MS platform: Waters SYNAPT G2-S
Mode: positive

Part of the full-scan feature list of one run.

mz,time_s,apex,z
310.309,1382,3.6e2,-
541.262,1382,2.2e2,-
241.067,1382,2.4e2,-
136.061,1382,3.9e2,-
468.388,1383,2.7e2,-
279.094,1383,2.3e2,-
621.326,1384,3.9e2,-
235.166,1384,2.2e2,-
279.090,1385,3.4e2,-
397.045,1385,3.2e2,-
137.988,1385,2.9e2,-
523.256,1386,5.0e2,1
279.093,1386,3.3e2,-
455.560,1387,3.9e2,1
241.066,1387,2.7e2,-
115.957,1387,2.7e2,-
552.292,1387,2.2e2,-
184.034,1387,2.5e2,-
428.468,1387,2.3e2,-
456.060,1387,2.2e2,-
448.552,1388,2.3e2,-
663.444,1388,3.8e2,-
792.070,1388,2.7e2,-
341.089,1388,4.7e2,-
98.961,1388,3.9e2,-
445.576,1388,3.3e2,-
438.568,1388,2.8e2,-
541.260,1388,2.2e2,-
523.250,1389,2.9e2,1
431.554,1389,3.0e2,-
271.094,1389,2.4e2,-
126.970,1389,2.3e2,-
890.149,1390,2.8e2,1
890.142,1390,3.1e2,1
241.064,1390,2.5e2,-
523.256,1391,2.8e2,-
792.074,1393,5.0e2,-
459.593,1393,4.0e2,2
430.554,1393,3.1e2,-
133.927,1393,2.5e2,-
